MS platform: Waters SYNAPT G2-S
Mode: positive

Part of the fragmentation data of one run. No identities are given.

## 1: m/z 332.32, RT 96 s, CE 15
STRONG (above 30% of base peak): 240.26, 332.32
MEDIUM (10-30%): 91.05
WEAK (below 10%): 79.05, 138.95, 140.97, 148.97, 156.96, 162.98, 164.96, 186.98, 190.98, 204.09, 219.01, 241.26, 241.27, 241.27, 261.06

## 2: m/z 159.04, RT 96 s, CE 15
STRONG (above 30% of base peak): 62.99, 77.30, 78.99, 85.01, 103.02, 111.02
MEDIUM (10-30%): 100.35, 107.02, 117.00, 147.33

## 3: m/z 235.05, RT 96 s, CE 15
STRONG (above 30% of base peak): 88.08, 135.09, 138.95
MEDIUM (10-30%): 71.17, 138.94, 161.10, 235.06

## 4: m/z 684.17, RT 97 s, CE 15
STRONG (above 30% of base peak): 221.08, 281.04, 341.01, 342.01, 355.06, 429.07
MEDIUM (10-30%): 207.02, 207.03, 222.08, 281.04, 343.00, 356.06, 400.97, 684.18
WEAK (below 10%): 73.05, 266.99, 324.98, 401.97

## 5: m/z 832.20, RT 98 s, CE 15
STRONG (above 30% of base peak): 221.08, 281.04, 355.06
MEDIUM (10-30%): 207.03, 266.99, 282.04, 318.74, 341.00, 356.06, 357.06, 430.97, 832.20
WEAK (below 10%): 147.06, 196.68, 283.04, 317.88, 432.36, 706.46

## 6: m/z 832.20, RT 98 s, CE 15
STRONG (above 30% of base peak): 266.99, 281.04, 355.06
MEDIUM (10-30%): 147.07, 207.03, 221.08, 282.04, 283.04, 341.00, 356.06, 357.05, 416.02, 832.18, 832.20
WEAK (below 10%): 326.95, 418.53, 430.06, 832.22

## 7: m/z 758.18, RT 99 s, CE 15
STRONG (above 30% of base peak): 281.04, 341.01
MEDIUM (10-30%): 147.06, 207.02, 221.08, 282.04, 283.04, 342.01, 355.05, 355.06, 415.02, 504.09, 758.19
WEAK (below 10%): 148.06, 208.03, 299.05, 327.95, 430.07

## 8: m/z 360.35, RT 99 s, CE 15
STRONG (above 30% of base peak): 268.29, 360.35
MEDIUM (10-30%): 63.42, 132.72, 179.06, 192.86, 346.76
WEAK (below 10%): 82.07, 128.20, 143.71, 156.96, 256.23, 262.14, 269.30, 270.81, 318.27, 319.03, 330.25

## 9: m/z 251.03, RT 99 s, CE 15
STRONG (above 30% of base peak): 138.95, 150.10, 245.70
MEDIUM (10-30%): 178.12, 238.20, 245.32

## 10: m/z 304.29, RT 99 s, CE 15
STRONG (above 30% of base peak): 62.79, 91.06, 212.23, 213.15, 304.29
MEDIUM (10-30%): 101.21, 102.09, 140.94, 156.95, 183.22, 225.31, 230.15, 257.14, 290.16, 304.28

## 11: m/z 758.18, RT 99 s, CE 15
STRONG (above 30% of base peak): 221.08, 281.04, 282.04, 341.00
MEDIUM (10-30%): 147.06, 283.04, 326.95, 327.95, 342.01, 355.06, 415.03, 429.07, 504.09, 758.19
WEAK (below 10%): 73.05, 148.06, 266.99, 343.01

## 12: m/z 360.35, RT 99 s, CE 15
STRONG (above 30% of base peak): 360.35
MEDIUM (10-30%): 91.05, 268.29
WEAK (below 10%): 111.09, 164.94, 166.96, 170.09, 180.97, 182.95, 205.98, 216.95, 268.28, 270.82, 279.13, 300.03, 318.13, 346.82, 360.15

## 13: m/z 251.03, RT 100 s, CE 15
STRONG (above 30% of base peak): 138.94, 194.98, 244.12
MEDIUM (10-30%): 198.86

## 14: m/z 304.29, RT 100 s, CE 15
STRONG (above 30% of base peak): 81.07, 91.05, 138.95, 212.23, 304.29
MEDIUM (10-30%): 92.06, 139.94, 156.96, 167.91, 175.55, 212.22, 213.23, 223.11, 246.18, 251.16, 254.40, 261.23, 272.95

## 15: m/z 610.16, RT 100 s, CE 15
STRONG (above 30% of base peak): 221.08, 266.99, 355.06, 356.06
MEDIUM (10-30%): 71.30, 73.05, 203.85, 268.99, 281.04, 305.13, 319.06, 357.06, 406.33, 441.19, 457.87, 511.55, 538.13, 610.15

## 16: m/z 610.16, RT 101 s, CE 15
STRONG (above 30% of base peak): 147.06, 221.08, 266.99, 266.99, 281.04, 355.06, 356.06
MEDIUM (10-30%): 73.05, 122.24, 222.08, 232.46, 248.98, 251.28, 282.04, 357.06, 371.44, 400.97, 610.15

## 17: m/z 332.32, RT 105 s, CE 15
STRONG (above 30% of base peak): 240.26, 332.32
MEDIUM (10-30%): 91.05, 241.27
WEAK (below 10%): 58.07, 69.35, 92.05, 119.86, 121.38, 134.86, 136.33, 138.95, 139.95, 198.14, 216.67, 222.68, 226.13, 228.25

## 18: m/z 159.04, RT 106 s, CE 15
STRONG (above 30% of base peak): 97.01, 101.01, 103.02, 113.00, 131.02, 151.55, 159.04
MEDIUM (10-30%): 56.27, 71.49

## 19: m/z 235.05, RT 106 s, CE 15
STRONG (above 30% of base peak): 81.15, 90.68, 125.07, 138.41, 152.12, 166.94, 193.01, 207.03, 235.05

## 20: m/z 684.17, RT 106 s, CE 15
STRONG (above 30% of base peak): 207.03, 221.08, 341.01, 342.00, 429.07
MEDIUM (10-30%): 147.06, 266.99, 281.04, 324.98, 355.06, 356.06, 400.97, 430.07, 684.16
WEAK (below 10%): 324.98, 359.01, 401.97, 431.06

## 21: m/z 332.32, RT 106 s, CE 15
STRONG (above 30% of base peak): 240.26, 332.32
MEDIUM (10-30%): 91.05
WEAK (below 10%): 69.34, 104.94, 138.95, 138.95, 151.02, 156.96, 162.98, 177.00, 188.99, 202.98, 220.98, 240.26, 241.26, 241.27, 332.30

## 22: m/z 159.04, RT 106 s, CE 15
STRONG (above 30% of base peak): 78.99, 87.03, 117.00

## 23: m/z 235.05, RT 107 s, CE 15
STRONG (above 30% of base peak): 78.99, 98.99, 120.08, 120.94, 136.08, 138.95, 219.01, 224.88

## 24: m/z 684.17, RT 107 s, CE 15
STRONG (above 30% of base peak): 147.06, 207.03, 341.00, 341.01, 355.05, 429.07
MEDIUM (10-30%): 221.07, 221.08, 266.99, 281.04, 342.00, 343.00, 356.06, 402.96, 430.07, 430.08, 431.07, 684.17

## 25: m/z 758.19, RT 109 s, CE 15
STRONG (above 30% of base peak): 221.08, 281.04, 282.04, 341.01, 342.01, 758.18
MEDIUM (10-30%): 147.06, 148.06, 207.03, 266.99, 283.05, 326.96, 329.12, 415.02, 422.95, 429.07, 503.09, 505.10

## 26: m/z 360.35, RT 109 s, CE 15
STRONG (above 30% of base peak): 360.35
MEDIUM (10-30%): 268.29, 269.29, 269.30
WEAK (below 10%): 69.74, 88.35, 91.06, 95.70, 130.11, 184.96, 220.97, 226.56, 232.44, 246.76, 248.31, 250.74, 300.13, 331.89

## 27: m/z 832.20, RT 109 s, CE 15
STRONG (above 30% of base peak): 221.08, 281.04, 355.06, 356.06, 832.20
MEDIUM (10-30%): 131.03, 266.99, 282.04, 283.04, 341.00, 342.01, 343.00, 357.05, 400.97, 429.07, 503.08, 504.09
WEAK (below 10%): 223.08

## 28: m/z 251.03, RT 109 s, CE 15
STRONG (above 30% of base peak): 97.01, 100.07, 112.09, 120.94, 191.07, 192.49, 192.98, 194.43

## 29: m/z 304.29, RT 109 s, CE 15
STRONG (above 30% of base peak): 91.05, 151.10, 159.06, 212.23, 213.24, 233.08, 304.29
MEDIUM (10-30%): 91.27, 156.96, 205.88, 244.12

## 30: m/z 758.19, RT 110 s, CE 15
STRONG (above 30% of base peak): 147.06, 281.04, 282.04, 341.01, 758.19
MEDIUM (10-30%): 207.02, 221.08, 267.99, 283.04, 326.95, 342.01, 355.06, 357.05, 415.02, 429.07, 430.07, 503.08, 758.17

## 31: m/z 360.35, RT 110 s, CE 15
STRONG (above 30% of base peak): 268.29, 360.35
MEDIUM (10-30%): 91.05, 269.30
WEAK (below 10%): 119.59, 121.86, 166.96, 226.62, 263.01, 268.32, 268.36, 270.75, 282.58, 328.39, 328.94, 360.32, 360.51, 360.56

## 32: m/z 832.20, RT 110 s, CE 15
STRONG (above 30% of base peak): 221.08, 281.04, 355.06
MEDIUM (10-30%): 147.06, 207.02, 222.08, 266.99, 268.00, 282.04, 326.96, 341.01, 342.01, 356.06, 357.06, 832.21
WEAK (below 10%): 267.00, 400.96, 505.08

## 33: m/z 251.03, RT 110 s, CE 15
STRONG (above 30% of base peak): 100.07, 140.51, 157.07, 182.96, 236.43

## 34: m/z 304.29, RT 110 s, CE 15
STRONG (above 30% of base peak): 212.23, 304.29
MEDIUM (10-30%): 91.06, 92.05, 240.03, 304.12, 304.28
WEAK (below 10%): 163.97, 212.81, 222.06, 235.05, 257.60

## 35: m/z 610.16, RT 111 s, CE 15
STRONG (above 30% of base peak): 147.06, 221.08, 266.99, 281.04, 355.06
MEDIUM (10-30%): 64.12, 70.70, 267.99, 356.05, 357.01, 357.05, 357.06, 370.97, 389.31, 444.87, 487.26, 508.10, 586.19

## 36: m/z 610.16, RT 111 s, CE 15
STRONG (above 30% of base peak): 221.08, 266.99, 281.04, 355.06, 356.06
MEDIUM (10-30%): 73.05, 147.06, 267.99, 282.04, 309.07, 357.06
WEAK (below 10%): 222.08, 230.91, 268.99, 356.07, 400.97, 401.97, 493.98

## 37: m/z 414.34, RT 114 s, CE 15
STRONG (above 30% of base peak): 50.04, 54.16, 85.03, 85.03, 120.57, 144.69, 177.40, 214.08, 229.62, 251.88, 280.24, 331.34, 333.57, 351.99, 354.72, 364.58, 378.29, 414.34

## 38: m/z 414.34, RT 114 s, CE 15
STRONG (above 30% of base peak): 85.03, 313.23, 414.34
MEDIUM (10-30%): 83.32, 99.04, 190.99, 200.65, 220.05, 238.35, 258.13, 268.37, 292.33, 326.96, 345.38, 353.28, 372.29, 377.71, 381.76

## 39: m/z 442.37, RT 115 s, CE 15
STRONG (above 30% of base peak): 51.13, 53.11, 69.64, 74.75, 85.03, 93.21, 134.28, 159.05, 170.93, 190.93, 229.60, 255.91, 351.49, 389.49, 406.40, 429.54, 442.37, 442.38

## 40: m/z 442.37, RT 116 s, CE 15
STRONG (above 30% of base peak): 85.03, 159.04, 160.04, 258.24, 391.04, 442.37
MEDIUM (10-30%): 78.98, 136.05, 158.97, 177.06, 201.93, 215.00, 219.99, 257.11, 257.24, 260.98, 341.25, 384.94

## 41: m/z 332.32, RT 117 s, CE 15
STRONG (above 30% of base peak): 240.26, 332.32
MEDIUM (10-30%): 91.05, 241.26
WEAK (below 10%): 85.74, 114.50, 119.09, 138.95, 140.89, 141.86, 147.89, 156.96, 180.65, 219.01, 219.13, 225.28, 241.27, 278.69

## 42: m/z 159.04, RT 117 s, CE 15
STRONG (above 30% of base peak): 62.99, 96.99, 107.12, 110.93, 117.00, 129.03, 132.05, 144.30, 159.04
MEDIUM (10-30%): 78.99, 99.02, 114.04, 129.02, 151.22, 156.36

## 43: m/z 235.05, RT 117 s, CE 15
STRONG (above 30% of base peak): 50.21, 107.00, 161.08, 173.79, 194.98, 195.97, 195.98, 228.69
MEDIUM (10-30%): 108.33, 130.96, 161.02, 163.14

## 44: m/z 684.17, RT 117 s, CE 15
STRONG (above 30% of base peak): 207.03, 341.01, 355.06, 429.07, 430.07
MEDIUM (10-30%): 73.05, 147.06, 221.08, 266.99, 281.04, 295.09, 324.98, 342.00, 343.00, 400.97, 431.07, 684.16, 684.18

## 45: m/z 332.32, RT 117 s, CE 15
STRONG (above 30% of base peak): 240.26, 332.32
MEDIUM (10-30%): 91.05, 241.26
WEAK (below 10%): 78.98, 79.05, 92.05, 119.08, 138.95, 138.95, 139.95, 140.97, 159.04, 164.96, 205.37, 219.01, 261.06, 274.87

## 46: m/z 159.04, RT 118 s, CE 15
STRONG (above 30% of base peak): 62.99, 86.99, 103.02, 113.01, 117.00

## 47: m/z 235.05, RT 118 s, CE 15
STRONG (above 30% of base peak): 122.95, 135.09, 138.95, 185.05

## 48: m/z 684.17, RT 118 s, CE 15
STRONG (above 30% of base peak): 221.08, 266.99, 341.01, 429.07
MEDIUM (10-30%): 73.05, 147.06, 207.03, 208.03, 281.04, 324.97, 342.01, 343.00, 355.05, 355.06, 356.06, 400.97, 430.07, 684.17

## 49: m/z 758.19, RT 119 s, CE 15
STRONG (above 30% of base peak): 281.04, 341.01
MEDIUM (10-30%): 147.06, 207.03, 221.08, 282.04, 283.04, 326.95, 342.01, 343.01, 355.06, 415.02, 503.09, 758.19
WEAK (below 10%): 73.05, 222.08, 341.00, 415.01

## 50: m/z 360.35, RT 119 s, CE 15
STRONG (above 30% of base peak): 268.29, 360.35
MEDIUM (10-30%): 91.05, 91.37, 91.82, 197.89, 269.30, 326.18, 328.17
WEAK (below 10%): 119.09, 180.89, 237.01, 240.79, 269.29, 279.88, 315.16, 315.60, 358.70

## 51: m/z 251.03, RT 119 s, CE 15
STRONG (above 30% of base peak): 81.15, 116.07, 130.10, 136.12, 138.95, 173.38, 193.08, 210.11, 241.49
MEDIUM (10-30%): 138.95, 140.94, 157.00, 180.20

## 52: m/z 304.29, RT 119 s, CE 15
STRONG (above 30% of base peak): 91.05, 212.23, 304.29
MEDIUM (10-30%): 213.24, 223.92, 264.41, 290.50
WEAK (below 10%): 212.24, 214.24, 230.24, 244.72, 258.25, 273.16, 285.14

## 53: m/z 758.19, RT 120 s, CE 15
STRONG (above 30% of base peak): 281.04
MEDIUM (10-30%): 147.06, 207.03, 221.08, 282.05, 326.95, 341.00, 341.01, 342.00, 429.07, 503.08, 504.08, 758.19
WEAK (below 10%): 283.04, 355.05, 355.06, 400.97, 417.03

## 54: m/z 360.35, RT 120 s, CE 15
STRONG (above 30% of base peak): 268.29, 360.35
MEDIUM (10-30%): 91.05, 113.10
WEAK (below 10%): 85.03, 86.06, 94.06, 146.95, 202.00, 215.01, 246.98, 268.88, 269.29, 269.49, 284.19, 331.46, 360.18, 360.52

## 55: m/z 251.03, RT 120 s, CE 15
STRONG (above 30% of base peak): 78.99, 89.84, 136.08, 138.95, 141.98, 155.99, 156.96, 162.10, 166.03, 191.08, 238.10

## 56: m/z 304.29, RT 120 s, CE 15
STRONG (above 30% of base peak): 91.05, 212.23, 212.24, 213.23, 304.29
MEDIUM (10-30%): 138.95, 150.40, 235.06
WEAK (below 10%): 142.95, 177.46

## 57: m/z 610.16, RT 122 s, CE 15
STRONG (above 30% of base peak): 73.05, 221.08, 266.99, 281.04, 282.04, 355.05, 355.06, 356.06, 357.06, 390.57, 400.97, 448.05
MEDIUM (10-30%): 50.46, 83.36, 188.14, 219.13, 222.08, 461.32

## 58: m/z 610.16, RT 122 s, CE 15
STRONG (above 30% of base peak): 221.08, 266.99, 281.04, 355.05, 357.05
MEDIUM (10-30%): 149.04, 207.98, 250.96, 267.99, 282.04, 302.39, 356.06, 357.64, 358.05, 463.85, 582.61, 595.95, 610.16

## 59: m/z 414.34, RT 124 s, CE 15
STRONG (above 30% of base peak): 51.76, 57.29, 58.59, 63.76, 70.46, 74.64, 85.03, 86.03, 90.05, 108.12, 117.53, 119.08, 290.11, 313.22, 313.23, 341.00, 379.07, 414.34

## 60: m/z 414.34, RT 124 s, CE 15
STRONG (above 30% of base peak): 85.03, 320.30, 414.34
MEDIUM (10-30%): 118.09, 142.61, 163.48, 184.52, 193.48, 204.92, 222.28, 243.21, 264.33, 287.36, 291.99, 315.70, 324.33, 365.33, 365.96

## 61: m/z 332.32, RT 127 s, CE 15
STRONG (above 30% of base peak): 240.26, 332.32
MEDIUM (10-30%): 91.05
WEAK (below 10%): 59.87, 91.05, 96.74, 124.68, 125.93, 138.95, 141.59, 148.97, 162.99, 164.96, 219.01, 241.26, 261.06, 287.94, 292.35

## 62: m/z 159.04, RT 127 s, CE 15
STRONG (above 30% of base peak): 71.30, 78.98, 96.33, 141.04
MEDIUM (10-30%): 56.61, 64.29, 66.97, 87.03, 117.00

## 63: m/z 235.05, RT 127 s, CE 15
STRONG (above 30% of base peak): 67.74, 78.99, 101.51, 117.11, 140.94, 146.83, 176.08, 182.51, 191.13, 218.09
MEDIUM (10-30%): 56.42, 164.06

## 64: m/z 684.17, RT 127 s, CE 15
STRONG (above 30% of base peak): 207.03, 221.08, 341.01, 355.06, 429.07, 430.07, 684.17
MEDIUM (10-30%): 73.05, 147.06, 266.99, 281.04, 295.09, 324.98, 342.01, 343.00, 356.06, 431.07
WEAK (below 10%): 357.06

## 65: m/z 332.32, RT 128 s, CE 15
STRONG (above 30% of base peak): 240.26, 332.32
MEDIUM (10-30%): 91.05
WEAK (below 10%): 79.05, 104.94, 119.08, 122.96, 138.95, 138.95, 162.98, 164.96, 194.97, 198.98, 202.98, 206.97, 219.01, 241.26, 261.06

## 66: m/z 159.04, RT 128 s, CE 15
STRONG (above 30% of base peak): 62.99, 87.03, 113.00, 118.00, 131.01, 159.04
MEDIUM (10-30%): 101.00

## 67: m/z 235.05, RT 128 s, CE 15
STRONG (above 30% of base peak): 57.02, 78.99, 109.07, 119.35, 120.94, 129.04, 138.95, 156.18, 192.08, 194.97, 235.05
MEDIUM (10-30%): 159.05

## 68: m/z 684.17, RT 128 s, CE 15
STRONG (above 30% of base peak): 207.03, 221.08, 266.99, 341.01, 342.01, 343.00, 355.06, 429.07
MEDIUM (10-30%): 147.06, 267.99, 281.04, 400.97, 430.07, 684.18
WEAK (below 10%): 268.99, 344.00, 387.39, 432.07

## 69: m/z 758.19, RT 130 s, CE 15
STRONG (above 30% of base peak): 221.08, 281.04, 341.01
MEDIUM (10-30%): 147.06, 207.03, 282.04, 283.03, 326.95, 342.00, 355.06, 415.02, 416.02, 429.07, 504.08, 758.18
WEAK (below 10%): 73.05, 341.01, 503.08

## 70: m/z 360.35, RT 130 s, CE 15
STRONG (above 30% of base peak): 91.05, 268.29, 360.35, 360.36
MEDIUM (10-30%): 129.10, 269.29, 285.78, 288.03
WEAK (below 10%): 134.09, 136.30, 139.08, 156.17, 166.96, 229.76, 240.26, 299.56, 343.71, 360.23

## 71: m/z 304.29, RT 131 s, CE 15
STRONG (above 30% of base peak): 212.23, 223.93, 304.29
MEDIUM (10-30%): 156.96, 158.98, 172.03, 188.00, 190.98, 212.24, 213.23, 230.24, 231.38, 266.99

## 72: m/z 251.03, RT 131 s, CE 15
STRONG (above 30% of base peak): 140.12, 192.00, 197.11, 208.11, 221.08

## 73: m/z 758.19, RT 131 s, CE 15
STRONG (above 30% of base peak): 221.08, 281.04, 341.00, 415.02
MEDIUM (10-30%): 147.06, 207.03, 266.99, 282.04, 326.96, 355.06, 429.07, 503.08, 758.19
WEAK (below 10%): 149.04, 208.03, 299.05, 327.96, 505.09

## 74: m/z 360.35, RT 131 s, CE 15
STRONG (above 30% of base peak): 360.35
MEDIUM (10-30%): 91.05, 268.29, 269.29
WEAK (below 10%): 67.30, 156.96, 158.77, 183.95, 201.93, 207.12, 245.99, 250.67, 276.40, 288.96, 328.96, 342.00
